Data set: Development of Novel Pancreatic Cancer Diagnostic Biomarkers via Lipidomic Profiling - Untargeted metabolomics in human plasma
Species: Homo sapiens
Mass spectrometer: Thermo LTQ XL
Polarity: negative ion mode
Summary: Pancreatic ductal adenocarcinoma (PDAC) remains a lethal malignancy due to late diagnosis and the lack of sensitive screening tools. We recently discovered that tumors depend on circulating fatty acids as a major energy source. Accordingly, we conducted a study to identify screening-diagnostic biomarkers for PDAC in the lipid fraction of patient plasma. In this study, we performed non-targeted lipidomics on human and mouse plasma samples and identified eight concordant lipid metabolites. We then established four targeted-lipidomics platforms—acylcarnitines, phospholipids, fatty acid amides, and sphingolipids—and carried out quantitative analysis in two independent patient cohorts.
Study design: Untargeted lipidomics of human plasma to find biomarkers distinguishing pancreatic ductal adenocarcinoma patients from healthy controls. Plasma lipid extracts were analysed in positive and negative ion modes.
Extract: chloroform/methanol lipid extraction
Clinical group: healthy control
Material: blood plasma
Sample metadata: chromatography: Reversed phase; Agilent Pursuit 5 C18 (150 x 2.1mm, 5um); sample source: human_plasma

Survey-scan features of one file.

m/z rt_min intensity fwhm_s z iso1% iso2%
157.0 0.14 4.6e4 6 - - -
91.0 0.17 5.8e5 10 - - -
169.0 0.31 5.9e4 15 - - -
91.0 0.53 7.9e5 4 - - -
89.0 0.77 6.8e4 20 - - -
91.0 1.01 7.3e5 11 - - -
162.8 1.07 5.4e5 3 - - -
160.8 1.07 5.3e5 3 - - -
197.8 1.07 3.6e5 2 - - -
150.9 1.11 1.7e6 4 - - -
152.9 1.11 1.6e6 4 - - -
94.9 1.11 1.6e6 5 - - -
268.8 1.11 1.2e6 3 - - -
210.8 1.11 1.0e6 4 - - -
208.8 1.11 7.6e5 4 - - -
270.8 1.11 7.5e5 3 - - -
266.8 1.11 7.4e5 3 - - -
212.8 1.11 5.0e5 3 - - -
154.9 1.11 4.8e5 3 - - -
284.8 1.11 3.8e5 2 - - -
96.9 1.11 2.7e5 2 - - -
92.9 1.12 1.2e6 7 - - -
215.0 1.13 4.2e6 8 - - -
217.0 1.13 1.3e6 8 - - -
91.0 1.14 8.8e5 18 - - -
218.9 1.14 3.9e5 4 - - -
220.9 1.14 3.5e5 4 - - -
179.1 1.18 1.5e6 10 - - -
225.1 1.18 1.3e6 10 - - -
228.9 1.18 4.2e5 9 - - -
230.9 1.18 2.7e5 6 - - -
103.0 1.20 1.8e6 10 - - -
105.0 1.20 6.7e5 9 - - -
170.9 1.20 5.1e5 9 - - -
306.9 1.25 2.7e5 4 - - -
113.0 1.25 3.6e6 8 - - -
181.0 1.25 7.9e5 6 - - -
249.0 1.25 6.3e5 6 - - -
238.9 1.25 6.3e5 8 - - -
269.0 1.25 5.1e5 15 - - -
157.0 1.27 7.3e5 8 - - -
201.0 1.30 2.2e5 2 - - -
89.0 1.31 6.7e5 12 - - -
147.0 1.31 6.6e5 8 - - -
103.0 1.31 5.3e5 11 - - -
149.0 1.31 2.0e5 3 - - -
94.9 1.34 5.9e5 14 - - -
167.0 1.34 2.7e5 5 - - -
210.8 1.37 2.9e5 12 - - -
208.8 1.37 2.1e5 12 - - -
150.9 1.38 5.0e5 16 - - -
152.9 1.38 4.7e5 15 - - -
154.9 1.38 1.8e5 6 - - -
108.9 1.38 1.5e5 4 - - -
129.1 1.39 5.5e5 5 - - -
162.8 1.41 6.5e5 38 - - -
160.8 1.41 6.5e5 38 - - -
199.8 1.41 2.3e5 21 - - -
164.8 1.41 2.2e5 17 - - -
197.8 1.50 4.4e5 38 - - -
397.2 1.50 2.7e5 5 - - -
138.0 1.50 1.5e5 3 - - -
91.0 1.55 1.4e6 4 - - -
195.8 1.55 3.4e5 24 - - -
154.9 1.55 1.7e5 19 - - -
164.9 1.61 1.3e5 7 - - -
242.2 1.63 3.3e5 8 - - -
420.2 1.79 4.0e6 11 1 24 -
410.2 1.79 3.1e6 21 1 23 -
412.2 1.79 9.8e5 21 1 21 -
374.2 1.79 5.5e5 11 1 21 -
239.1 1.83 4.5e5 8 - - -
199.8 1.88 1.4e5 13 - - -
164.9 1.89 1.5e5 18 - - -
154.9 1.89 1.4e5 36 - - -
213.0 1.98 8.6e4 4 - - -
293.2 2.08 1.5e6 9 1 18 -
91.0 2.08 1.2e6 3 - - -
329.2 2.08 5.4e5 8 - - -
191.1 2.08 5.1e5 8 - - -
351.1 2.08 1.9e5 7 - - -
331.1 2.08 1.5e5 2 - - -
239.1 2.09 1.5e5 6 - - -
91.0 2.18 1.5e6 2 - - -
257.8 2.18 2.9e5 22 - - -
164.9 2.18 2.8e5 50 - - -
255.8 2.18 2.7e5 24 - - -
105.0 2.18 2.1e5 61 - - -
219.8 2.18 2.0e5 23 - - -
213.0 2.18 1.6e5 41 - - -
221.8 2.18 1.3e5 19 - - -
131.0 2.18 1.2e5 11 - - -
91.0 2.24 1.2e6 4 - - -
103.0 2.24 9.1e4 11 - - -
166.9 2.32 5.9e4 14 - - -
97.0 2.36 6.0e4 7 - - -
119.9 2.40 6.6e4 7 - - -
232.9 2.41 9.3e4 38 - - -
119.9 2.50 6.0e4 11 - - -
267.1 2.51 1.2e5 6 - - -
213.1 2.51 6.6e4 6 - - -
91.0 2.52 6.5e5 4 - - -
103.0 2.52 7.0e4 10 - - -
242.9 2.54 1.4e5 48 - - -
344.0 2.54 8.1e4 23 - - -
229.1 2.54 7.5e4 13 - - -
91.0 2.64 1.6e6 3 - - -
113.0 2.64 1.4e6 57 - - -
175.0 2.64 3.5e5 67 - - -
181.0 2.64 2.3e5 49 - - -
141.0 2.64 1.7e5 13 - - -
238.9 2.64 1.5e5 18 - - -
249.0 2.64 1.3e5 45 - - -
229.2 2.64 1.1e5 3 - - -
89.0 2.64 1.0e5 31 - - -
159.0 2.64 9.1e4 37 - - -
265.1 2.67 1.7e5 10 - - -
233.2 2.76 1.3e5 9 - - -
277.1 2.81 5.6e4 4 - - -
215.2 2.87 1.0e5 86 - - -
91.0 2.95 4.0e5 6 - - -
309.2 2.95 7.5e4 4 - - -
239.1 2.98 2.8e5 7 - - -
311.2 3.06 2.1e5 12 - - -
201.1 3.06 8.5e4 53 - - -
391.3 3.16 5.5e6 7 1 25 3
427.3 3.16 1.3e6 7 1 25 -
429.3 3.16 4.0e5 7 1 23 -
459.3 3.16 2.9e5 7 - - -
449.3 3.16 2.0e5 7 - - -
454.3 3.16 1.3e5 4 - - -
243.2 3.19 1.2e5 31 - - -
241.2 3.25 1.2e5 7 - - -
325.2 3.28 2.1e5 12 - - -
293.2 3.28 1.2e5 7 - - -
213.0 3.28 6.0e4 7 - - -
250.1 3.29 7.7e5 7 1 15 -
229.2 3.33 1.3e5 74 - - -
105.0 3.33 7.0e4 21 - - -
238.9 3.33 6.3e4 17 - - -
170.9 3.34 6.0e4 6 - - -
277.2 3.39 7.6e4 4 - - -
323.2 3.40 2.8e5 6 - - -
313.1 3.40 1.9e5 6 - - -
297.2 3.45 1.9e5 9 - - -
339.2 3.46 2.5e5 9 - - -
213.0 3.51 6.0e4 12 - - -
243.2 3.54 1.9e5 36 - - -
586.3 3.59 2.2e5 4 1 29 -
91.0 3.59 1.9e5 4 - - -
512.3 3.59 9.9e4 4 - - -
159.1 3.59 5.3e4 9 - - -
257.2 3.60 2.0e5 47 - - -
283.2 3.60 6.1e4 24 - - -
269.2 3.70 8.7e4 18 - - -
473.3 3.71 5.9e5 6 1 30 -
538.3 3.71 2.8e5 5 - - -
378.2 3.71 1.0e5 4 - - -
249.1 3.80 2.3e5 4 - - -
612.3 3.84 3.1e5 4 - - -
285.2 3.84 2.8e5 31 - - -
271.2 3.84 2.2e5 49 - - -
524.3 3.84 2.1e5 4 - - -
201.1 3.84 1.0e5 53 - - -
311.3 3.84 9.0e4 18 - - -
145.1 3.84 7.6e4 33 - - -
159.1 3.84 6.7e4 25 - - -
588.3 3.85 2.0e5 5 - - -
295.2 3.89 9.6e4 4 - - -
564.3 3.90 8.2e5 5 1 27 -
554.3 3.90 8.2e4 3 - - -
476.3 3.90 1.1e5 4 - - -
379.2 3.98 9.7e4 2 - - -
103.0 4.03 6.4e4 2 - - -
181.0 4.03 6.1e4 2 - - -
530.3 4.07 1.5e5 8 - - -
542.3 4.08 1.3e5 5 - - -
540.3 4.11 2.8e6 7 1 28 -
452.3 4.12 1.2e5 5 - - -
339.2 4.15 8.7e5 4 1 24 -
566.3 4.19 5.5e5 5 1 31 -
297.2 4.19 2.2e5 5 - - -
173.1 4.19 1.7e5 8 - - -
187.1 4.19 1.1e5 10 - - -
215.2 4.19 7.3e4 5 - - -
229.2 4.20 9.5e4 17 - - -
325.3 4.20 7.5e4 17 - - -
311.3 4.20 7.4e4 15 - - -
301.2 4.21 4.4e5 5 1 24 -
271.2 4.25 6.6e5 4 1 19 -
334.3 4.26 1.1e5 2 - - -
277.2 4.26 1.2e5 3 - - -
314.3 4.29 6.0e4 6 - - -
187.1 4.32 7.2e4 9 - - -
360.3 4.35 9.4e4 3 - - -
465.3 4.36 8.6e4 7 - - -
103.0 4.36 7.6e4 17 - - -
353.3 4.36 7.3e4 11 - - -
175.0 4.36 5.3e4 2 - - -
249.0 4.37 9.4e4 8 - - -
253.2 4.38 1.1e5 3 - - -
395.2 4.42 1.9e5 4 - - -
327.2 4.43 2.3e6 4 1 24 -
363.2 4.43 1.2e6 4 1 23 -
365.2 4.43 3.6e5 4 - - -
283.2 4.43 1.3e5 4 - - -
735.6 4.44 7.5e4 4 - - -
659.5 4.46 1.5e5 7 - - -
568.4 4.46 8.0e4 3 - - -
303.2 4.47 3.7e5 4 - - -
509.3 4.49 1.1e5 4 - - -
349.3 4.50 1.4e6 4 1 19 -
351.3 4.50 4.4e5 4 - - -
341.3 4.50 2.9e5 17 - - -
181.0 4.51 1.6e5 5 - - -
479.4 4.51 1.2e5 7 - - -
249.0 4.51 1.1e5 2 - - -
359.3 4.52 4.2e5 4 - - -
315.2 4.53 2.4e5 2 - - -
279.2 4.54 1.0e6 3 1 22 -
313.3 4.54 3.7e5 9 - - -
299.3 4.54 3.0e5 6 - - -
325.3 4.54 1.3e5 3 - - -
341.3 4.55 4.3e5 8 - - -
328.3 4.55 8.4e4 2 - - -
329.2 4.57 2.8e5 5 - - -
568.4 4.59 6.9e5 5 1 28 -
257.2 4.59 8.9e4 12 - - -
243.2 4.59 8.1e4 12 - - -
187.1 4.60 9.2e4 10 - - -
465.3 4.62 6.5e5 7 1 31 -
173.1 4.63 1.4e5 10 - - -
229.2 4.63 1.0e5 11 - - -
201.1 4.63 9.0e4 9 - - -
103.0 4.71 6.7e4 6 - - -
369.3 4.76 2.3e5 5 - - -
255.2 4.79 7.1e5 3 - - -
301.2 4.79 1.7e5 3 - - -
297.2 4.79 1.1e5 5 - - -
355.3 4.80 5.0e5 10 1 21 -
313.3 4.80 2.3e5 10 - - -
339.3 4.80 1.4e5 9 - - -
325.3 4.80 1.3e5 6 - - -
271.2 4.80 1.0e5 15 - - -
181.0 4.80 2.3e5 13 - - -
249.0 4.80 1.7e5 13 - - -
281.2 4.86 3.1e6 4 1 19 -
331.3 4.86 2.2e5 3 - - -
327.3 4.87 5.6e5 4 - - -
341.3 4.87 5.4e5 10 1 21 -
493.3 4.87 1.9e5 4 - - -
563.5 4.87 1.6e5 2 - - -
353.3 4.87 1.6e5 10 - - -
113.0 4.88 9.3e5 13 - - -
369.3 4.88 4.4e5 8 - - -
383.3 4.88 2.7e5 10 - - -
297.2 4.88 1.7e5 3 - - -
381.3 4.88 1.6e5 10 - - -
367.3 4.88 1.6e5 10 - - -
397.4 4.88 1.5e5 8 - - -
395.3 4.88 1.3e5 9 - - -
317.2 4.89 1.8e5 6 - - -
393.3 4.92 2.0e5 4 - - -
271.2 4.92 6.3e4 5 - - -
257.2 4.95 7.5e4 23 - - -
337.3 4.95 6.9e4 3 - - -
215.2 4.96 5.3e4 3 - - -
187.1 4.97 6.7e4 5 - - -
377.3 5.01 1.9e6 5 1 21 -
379.3 5.01 6.0e5 5 1 20 -
387.3 5.01 3.3e5 4 1 20 -
404.3 5.01 2.5e5 5 1 23 -
103.0 5.02 7.9e4 24 - - -
564.3 5.04 3.0e5 5 1 37 -
346.2 5.04 2.5e5 5 - - -
229.2 5.08 8.0e4 22 - - -
201.1 5.09 6.7e4 22 - - -
215.1 5.12 5.3e4 12 - - -
173.1 5.16 1.1e5 17 - - -
201.1 5.17 6.7e4 8 - - -
243.2 5.17 6.2e4 12 - - -
250.1 5.17 4.9e4 10 - - -
215.2 5.18 5.2e4 6 - - -
187.1 5.20 7.5e4 12 - - -
283.3 5.33 3.2e5 5 - - -
397.4 5.33 1.6e5 12 - - -
411.4 5.33 1.3e5 12 - - -
319.2 5.33 9.7e4 3 - - -
139.0 5.33 7.8e4 53 - - -
329.3 5.33 6.8e4 3 - - -
425.4 5.33 6.1e4 9 - - -
395.4 5.33 6.0e4 5 - - -
409.4 5.33 6.0e4 2 - - -
367.3 5.33 5.6e4 5 - - -
381.3 5.34 6.7e4 7 - - -
370.3 5.34 5.9e4 2 - - -
372.3 5.37 3.2e5 4 1 24 29
309.3 5.38 8.5e4 2 - - -
271.2 5.38 7.6e4 27 - - -
313.3 5.38 7.3e4 30 - - -
299.3 5.38 7.2e4 29 - - -
353.3 5.38 5.6e4 5 - - -
257.2 5.39 8.2e4 16 - - -
285.2 5.39 7.8e4 30 - - -
173.1 5.40 8.5e4 2 - - -
103.0 5.42 6.0e4 4 - - -
229.2 5.43 9.6e4 10 - - -
215.2 5.43 6.9e4 4 - - -
173.1 5.44 1.2e5 4 - - -
187.1 5.44 8.1e4 6 - - -
201.1 5.44 7.9e4 4 - - -
243.2 5.45 8.6e4 8 - - -
187.1 5.48 1.0e5 45 - - -
243.2 5.48 9.0e4 38 - - -
215.1 5.48 7.0e4 36 - - -
201.1 5.49 6.3e4 33 - - -
165.0 5.49 5.7e4 17 - - -
405.3 5.50 1.0e5 6 - - -
419.3 5.50 8.9e4 6 - - -
447.4 5.50 6.5e4 8 - - -
391.3 5.50 5.7e4 5 - - -
605.4 5.52 1.9e5 5 1 34 -
641.4 5.52 1.4e5 4 - - -
433.3 5.52 7.3e4 8 - - -
145.1 5.68 3.2e4 6 - - -
425.4 5.77 3.6e4 38 - - -
257.2 5.81 5.7e4 6 - - -
257.2 5.86 6.1e4 5 - - -
341.3 5.87 3.6e4 43 - - -
173.1 5.91 8.9e4 24 - - -
103.0 5.91 5.1e4 27 - - -
249.0 5.91 4.6e4 11 - - -
181.0 5.97 6.5e4 37 - - -
293.2 6.02 3.4e4 44 - - -
173.1 6.03 1.1e5 6 - - -
229.2 6.05 8.5e4 33 - - -
201.1 6.05 7.6e4 60 - - -
257.2 6.05 6.4e4 31 - - -
243.2 6.06 6.9e4 58 - - -
215.2 6.06 6.1e4 39 - - -
271.2 6.06 5.6e4 42 - - -
285.2 6.06 5.4e4 44 - - -
327.3 6.06 4.0e4 53 - - -
719.5 6.08 9.6e4 6 - - -
643.6 6.10 5.7e4 5 - - -
369.3 6.12 2.8e4 3 - - -
745.5 6.20 8.7e4 8 1 45 -
173.1 6.30 1.3e5 20 - - -
215.2 6.30 5.7e4 10 - - -
103.0 6.30 2.8e4 9 - - -
181.0 6.31 4.5e4 16 - - -
733.5 6.41 4.2e4 6 - - -
173.1 6.46 1.6e5 14 - - -
187.1 6.46 9.3e4 55 - - -
215.2 6.46 6.4e4 13 - - -
145.1 6.46 5.6e4 54 - - -
159.1 6.46 5.1e4 53 - - -
131.1 6.50 2.7e4 19 - - -
169.0 6.52 2.0e4 54 - - -
824.5 6.57 9.5e4 9 1 52 -
138.0 6.64 3.4e4 35 - - -
201.1 6.65 4.7e4 5 - - -
213.0 6.65 2.5e4 64 - - -
91.0 6.70 1.8e4 14 - - -
747.6 6.73 2.6e5 8 1 46 10
395.4 6.78 1.1e4 5 - - -
409.4 6.78 1.1e4 4 - - -
381.4 6.78 1.0e4 4 - - -
850.6 6.87 8.2e4 9 1 53 16
425.4 6.91 1.4e4 3 - - -
773.6 6.93 1.6e4 3 - - -
313.3 6.93 1.3e4 10 - - -
187.1 6.95 3.1e4 22 - - -
582.5 6.98 3.2e4 8 - - -
826.6 7.02 1.0e5 6 1 47 13
250.1 7.03 1.3e5 35 1 15 -
852.6 7.10 8.7e3 5 - - -
802.6 7.14 1.6e5 12 1 48 13
173.1 7.31 8.7e4 7 - - -
145.1 7.31 3.4e4 10 - - -
243.2 7.31 3.3e4 15 - - -
215.2 7.31 2.8e4 12 - - -
828.6 7.31 2.5e4 19 - - -
239.1 7.31 1.9e4 36 - - -
187.1 7.32 5.3e4 10 - - -
201.1 7.32 4.5e4 4 - - -
229.2 7.32 3.8e4 11 - - -
159.1 7.32 3.8e4 9 - - -
138.0 7.32 3.2e4 9 - - -
131.1 7.32 2.3e4 6 - - -
293.2 7.32 2.1e4 10 - - -
243.2 7.43 3.2e4 18 - - -
852.6 7.43 2.2e4 5 - - -
722.5 7.44 6.3e4 6 1 49 -
439.4 7.44 2.4e4 4 - - -
367.4 7.47 2.6e4 7 - - -
395.4 7.48 5.5e4 12 - - -
423.4 7.48 4.5e4 12 - - -
748.5 7.53 7.8e4 7 1 44 -
113.0 7.54 1.1e6 9 - - -
